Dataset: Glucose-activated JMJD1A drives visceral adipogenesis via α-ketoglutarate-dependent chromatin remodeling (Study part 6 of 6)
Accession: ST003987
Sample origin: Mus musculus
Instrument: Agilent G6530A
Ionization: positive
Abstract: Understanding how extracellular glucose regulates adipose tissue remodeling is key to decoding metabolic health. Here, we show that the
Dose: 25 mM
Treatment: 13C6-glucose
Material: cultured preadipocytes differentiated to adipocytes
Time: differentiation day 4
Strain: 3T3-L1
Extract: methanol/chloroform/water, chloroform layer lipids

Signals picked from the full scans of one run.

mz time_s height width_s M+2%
806.570 589 3.6e4 7 -
724.564 589 1.6e3 11 58
693.516 589 1.4e3 9 -
369.351 590 3.9e3 8 -
1380.000 590 1.5e3 6 40
764.562 592 6.4e3 9 -
279.158 592 1.8e3 20 -
1540.124 593 2.3e3 7 45
782.575 595 3.2e5 6 -
167.034 595 1.7e3 40 -
692.552 597 6.1e3 5 -
1474.079 597 1.4e3 7 48
832.582 598 9.6e3 7 -
518.491 599 2.5e3 7 18
536.503 599 2.2e3 7 21
1504.121 599 2.9e3 8 39
1432.033 599 2.1e3 7 37
716.530 600 2.0e5 7 5
746.576 601 9.7e5 9 9
1492.126 601 6.4e3 6 36
1462.085 601 3.7e3 7 42
764.527 602 2.0e4 7 -
770.567 602 2.9e3 9 -
754.595 602 2.2e3 7 43
750.581 603 9.4e3 8 51
790.572 603 2.2e3 9 -
808.588 603 7.9e4 8 7
754.588 603 2.2e3 9 -
786.588 606 5.1e3 17 -
554.476 607 2.5e3 6 22
557.485 607 1.4e3 7 19
740.526 607 7.5e4 6 6
722.513 607 2.5e4 7 7
792.586 607 2.1e3 6 -
718.577 610 9.2e4 8 5
787.595 610 1.5e3 14 -
731.608 611 1.1e5 7 -
784.587 611 7.7e4 15 -
733.584 611 6.6e3 9 -
772.588 612 1.3e5 8 6
834.598 612 3.9e3 9 15
790.549 612 9.9e3 10 -
509.502 612 1.7e3 7 -
734.576 615 8.6e5 9 7
1468.129 615 5.8e3 5 41
741.583 616 2.0e3 6 -
704.527 616 2.1e4 7 -
742.567 617 1.5e4 11 -
748.532 618 1.1e4 7 10
808.582 619 1.6e4 7 -
744.587 620 1.5e4 7 -
698.511 620 1.4e3 9 -
674.512 622 6.0e4 7 6
766.566 622 4.0e4 5 -
796.602 622 3.3e3 6 -
1494.139 622 1.2e3 8 50
794.626 623 1.9e4 7 -
1434.083 623 2.4e3 6 33
1526.146 626 1.5e3 13 57
730.541 627 4.6e3 9 -
792.566 628 3.8e3 5 -
760.591 630 3.8e6 12 13
1520.166 630 2.1e5 9 36
768.596 630 8.4e3 11 22
760.963 630 2.1e3 6 -
758.595 630 1.7e3 9 -
757.621 630 3.0e3 11 -
762.295 630 1.3e3 8 -
730.556 632 2.6e3 9 -
1508.109 633 3.3e3 7 -
748.543 634 5.3e4 7 -
700.530 634 1.6e4 9 9
1460.097 634 1.4e3 9 -
792.588 635 1.0e4 9 -
820.641 636 4.7e3 10 16
732.573 638 5.0e3 13 -
754.538 638 3.0e3 8 -
1546.174 638 7.3e3 9 39
794.605 641 1.1e4 9 11
724.530 642 1.1e5 7 5
1572.189 642 6.3e3 7 39
786.608 643 1.2e6 11 9
1510.116 643 3.0e3 7 40
1442.050 644 1.3e3 7 47
538.517 644 5.1e3 7 12
520.508 645 6.7e3 7 12
742.538 646 2.8e3 11 -
769.583 646 1.3e3 12 -
718.551 647 2.1e5 11 -
774.564 647 1.7e4 5 -
1504.123 647 2.5e3 8 41
721.552 647 2.3e3 7 -
818.605 647 1.6e3 23 -
748.584 648 1.2e4 9 -
834.599 648 9.6e3 8 -
1436.066 648 2.1e3 7 37
820.624 652 2.1e3 9 -
1468.071 652 1.6e3 7 48
688.526 652 2.6e3 9 -
750.548 654 1.3e5 9 6
758.582 654 1.5e3 19 -
556.494 654 6.6e3 8 -
559.501 654 2.6e3 9 28
466.534 655 3.0e3 9 5
810.603 656 9.3e4 8 -
720.588 657 3.1e4 10 7
812.610 658 1.0e4 14 -
746.566 659 4.3e3 5 -
753.554 659 1.6e3 14 -
777.586 664 4.1e3 11 -
774.605 664 2.0e5 9 9
744.577 664 9.9e4 3 -
778.599 664 2.3e3 11 -
836.616 665 9.4e3 9 12
521.455 665 6.7e3 9 9
798.602 665 1.4e3 13 -
524.466 666 1.6e3 9 18
745.589 667 2.8e4 7 -
792.556 667 1.6e4 9 -
794.580 667 3.4e3 9 -
582.512 672 3.5e4 7 9
746.609 672 1.8e5 11 5
585.519 672 2.2e4 7 11
311.258 672 3.3e3 8 -
171.149 672 2.5e3 148 -
314.267 672 2.4e3 8 10
589.531 672 1.8e3 8 -
591.537 672 1.7e3 8 -
768.557 674 1.1e5 8 -
800.618 675 5.6e3 11 13
794.597 676 3.4e3 4 -
738.543 679 1.7e3 10 21
760.623 680 1.3e4 11 -
759.641 681 3.1e4 10 -
812.618 681 1.7e4 11 11
770.601 681 1.4e4 13 -
734.574 681 1.4e3 17 13
732.554 682 1.0e4 11 -
776.565 683 1.4e3 7 -
537.537 683 1.8e5 7 3
762.600 683 6.6e4 9 7
547.470 684 1.1e4 8 10
550.481 684 4.7e3 8 10
582.586 685 1.9e3 9 -
794.577 685 1.1e4 10 -
796.612 686 3.6e3 13 -
786.622 686 2.1e3 7 -
772.624 689 2.0e4 11 -
797.622 689 1.4e3 13 -
726.541 689 1.3e4 10 -
702.548 690 7.6e4 9 7
452.480 692 1.8e3 8 -
786.649 693 1.5e3 7 -
786.603 693 1.4e3 7 -
573.517 693 2.0e3 8 -
570.510 694 3.9e3 7 16
822.649 695 2.9e3 10 13
795.609 696 1.2e3 9 -
770.582 699 2.9e3 6 -
788.623 702 1.2e6 13 9
770.574 702 3.0e3 9 -
1576.220 704 7.6e3 7 43
813.623 705 3.1e3 7 -
728.560 705 2.2e4 13 10
785.654 708 9.5e3 11 11
535.471 710 2.0e3 9 14
811.669 712 4.1e4 10 8
776.564 712 6.8e3 9 -
838.629 713 2.1e3 13 14
778.574 714 3.6e3 12 -
816.636 715 1.9e3 18 -
596.522 715 1.7e3 9 19
814.633 717 2.1e4 15 -
610.503 718 1.6e3 9 -
558.509 719 3.5e3 9 13
752.559 723 2.5e4 10 -
746.571 726 9.8e4 11 6
773.648 726 1.5e3 10 -
548.539 727 1.3e3 9 -
770.572 728 6.8e3 11 -
800.668 729 2.1e3 12 -
799.665 731 3.8e3 11 -
523.471 735 6.8e3 9 9
796.589 735 4.4e3 11 -
778.575 735 6.0e3 13 -
779.579 737 2.9e3 11 -
797.591 737 2.2e3 11 -
587.532 741 1.0e4 9 22
314.270 741 1.7e3 9 -
595.562 741 1.5e3 9 58
584.524 742 3.4e4 8 9
598.505 742 4.5e3 17 -
313.272 742 2.8e3 10 -
567.496 742 1.5e3 9 -
311.258 743 2.3e3 9 -
591.547 743 2.2e3 11 -
748.616 743 2.1e3 13 -
593.554 743 1.9e3 9 -
599.511 744 1.7e3 18 -
494.565 746 3.8e3 15 7
802.631 750 1.5e3 36 -
772.611 753 2.7e3 17 -
171.148 754 2.4e3 34 -
754.572 758 6.2e3 13 19
549.488 759 2.3e4 9 7
552.496 759 4.2e3 10 22
627.529 759 1.3e3 20 -
612.545 761 1.5e3 10 -
612.552 762 1.5e3 7 -
613.548 764 6.1e3 11 16
610.542 765 9.6e3 11 -
774.633 766 2.7e3 23 -
171.149 768 2.6e3 129 -
624.519 770 1.4e4 11 9
790.643 776 1.5e3 8 -
787.670 776 4.0e4 9 7
813.690 780 1.9e5 8 6
565.570 781 2.4e5 7 3
610.618 781 2.2e3 7 -
575.503 782 2.7e3 9 13
1228.008 782 2.2e3 5 29
663.460 782 2.2e5 7 4
754.572 782 4.8e3 8 -
708.509 782 3.3e3 7 10
730.572 784 1.3e4 9 -
537.489 784 2.8e3 7 16
598.539 787 3.7e3 6 17
780.590 787 3.6e3 7 -
601.549 787 1.7e3 6 37
816.652 788 8.9e3 13 -
732.579 788 2.6e3 11 13
480.513 788 4.4e4 9 4
612.523 789 1.5e4 7 9
798.600 790 3.0e3 5 -
756.589 790 2.6e3 13 22
813.686 794 8.8e4 5 9
563.503 794 2.4e3 5 -
788.624 794 1.4e3 14 -
842.660 795 6.4e3 7 14
624.551 795 1.4e3 4 -
784.662 796 4.3e3 5 -
766.654 796 2.4e3 5 16
826.662 796 1.3e3 9 -
638.536 796 6.9e4 5 6
313.272 796 9.1e3 5 -
641.547 796 6.9e3 5 25
316.283 796 2.6e3 5 22
586.543 797 2.5e4 4 7
810.681 797 4.4e3 5 17
589.546 797 4.2e3 4 28
792.670 797 2.1e3 5 25
600.523 798 1.7e4 5 9
801.686 799 1.2e4 5 8
594.577 799 1.6e3 5 -
827.687 799 1.4e3 5 -
113.131 800 2.1e3 29 -
576.570 800 1.8e3 5 -
391.283 800 2.7e4 24 -
554.512 800 4.3e3 5 23
551.506 801 4.7e4 4 6
612.556 802 4.6e4 4 9
615.564 802 1.4e4 5 20
339.288 802 2.3e3 6 -
595.530 802 2.1e3 4 15
619.577 802 1.7e3 5 -
800.626 802 1.4e3 5 -
621.587 802 1.5e3 9 66
626.538 803 4.0e5 5 5
631.551 803 4.0e3 5 57
635.560 803 1.6e3 5 -
637.567 803 1.4e3 5 -
494.531 804 2.4e4 5 5
522.595 804 9.0e3 5 5
782.606 804 4.6e3 8 -
577.521 805 1.6e4 4 10
427.377 805 4.5e3 24 -
580.527 805 3.0e3 5 19
808.620 805 1.9e3 5 -
638.568 806 1.0e4 4 -
641.577 806 4.3e3 4 17
802.667 806 2.0e3 7 24
281.210 806 1.2e3 15 -
602.587 806 4.2e3 4 -
620.595 806 3.4e3 4 -
603.582 806 1.8e3 3 -
652.555 808 6.9e5 4 7
657.571 808 1.2e4 5 39
628.602 808 1.1e4 4 9
646.610 808 9.9e3 4 12
680.577 808 4.2e3 5 16
679.562 808 3.6e3 5 -
661.578 808 2.3e3 5 -
666.577 808 1.6e3 6 -
665.588 808 1.5e3 3 -
664.571 808 1.3e3 6 -
828.684 808 1.4e3 7 -
815.703 809 1.8e5 5 6
614.538 809 1.7e4 5 10
758.604 809 4.1e3 5 38
662.575 809 3.8e3 5 -
663.579 809 2.6e3 6 -
818.699 810 1.7e3 6 -
603.536 810 1.6e3 5 -
638.648 810 1.2e3 5 -
593.598 810 1.5e5 3 4
425.361 811 7.2e3 28 -
521.455 811 2.8e3 7 -
626.552 811 1.3e3 4 -
784.621 812 2.1e3 5 -
702.564 812 1.3e3 4 21
640.554 813 2.3e5 4 5
547.470 813 4.1e4 7 -
1345.911 813 2.1e3 6 29
647.574 813 1.6e3 3 -
508.549 814 5.7e5 4 3
1016.081 814 1.2e4 3 21
552.582 814 3.4e3 5 9
645.567 814 2.4e3 5 -
870.693 814 3.1e3 6 18
548.500 815 4.6e4 3 4
812.695 815 1.2e4 4 11
844.679 815 1.2e4 5 18
794.686 815 6.8e3 4 13
678.565 815 2.9e3 7 -
419.348 815 2.3e3 4 -
475.414 815 3.6e3 4 -
616.599 815 1.4e3 5 -
822.675 816 1.3e3 6 18
666.569 817 1.3e5 4 6
669.577 817 6.3e3 4 33
573.485 817 4.3e3 8 -
614.569 817 1.9e3 4 -
537.521 817 1.6e3 7 -
693.577 817 1.3e3 4 -
628.553 819 1.4e5 4 -
604.601 819 5.4e3 4 12
622.613 819 3.5e3 4 15
561.487 819 1.8e3 7 -
579.533 819 2.7e3 5 -
632.615 819 1.5e3 5 -
640.581 820 4.5e3 3 -
548.475 821 8.7e3 7 -
664.592 821 1.8e3 5 -
654.573 822 8.8e5 5 7
659.585 822 5.3e3 6 60
663.595 822 2.2e3 5 -
665.601 822 1.8e3 7 -
669.601 822 1.3e3 4 -
522.562 823 3.7e4 4 5
1373.940 823 2.5e3 7 30
630.617 824 1.9e4 5 13
648.631 824 1.5e4 5 12
685.595 825 3.1e3 6 -
680.586 825 3.1e5 5 7
685.601 826 3.9e3 6 44
708.605 826 2.2e3 5 -
707.596 827 2.0e3 10 -
618.620 827 1.6e3 5 17
642.567 828 5.9e4 4 6
463.448 829 5.8e3 4 5
706.595 829 2.6e3 8 -
668.588 831 2.0e5 4 5
673.598 831 1.3e3 5 -
872.709 831 3.4e3 7 19
536.581 832 6.2e5 5 3
575.503 833 3.8e4 8 9
1072.144 833 1.3e4 3 21
580.612 833 3.1e3 5 11
694.601 835 2.7e4 5 10
369.351 835 3.8e3 4 -
632.632 837 9.1e3 4 13
650.645 837 6.5e3 4 13
656.585 837 2.0e5 4 5
601.519 837 3.6e3 10 -
836.734 837 1.4e3 16 -
682.602 841 3.5e5 5 5
687.611 841 1.7e3 5 -
550.589 842 2.7e3 5 -
494.530 843 3.0e3 5 6
708.618 843 5.3e4 5 11
603.532 844 2.2e3 21 14
550.488 845 1.6e3 30 -
838.749 845 1.4e3 11 -
670.602 846 2.3e4 5 7
734.631 847 6.3e3 5 20
696.614 849 3.4e4 5 9
722.630 852 6.0e3 7 24
564.606 853 3.0e3 5 -
684.616 855 2.2e4 5 9
476.481 857 1.4e3 5 -
549.486 857 1.3e3 9 -
710.632 858 4.7e4 5 7
736.649 862 2.3e4 7 11
762.662 865 1.3e4 6 15
698.626 865 2.9e3 7 15
765.670 865 1.6e3 7 25
522.560 866 8.2e3 5 6
482.955 867 1.3e3 7 -
724.641 868 7.0e3 6 14
750.660 871 5.9e3 7 16
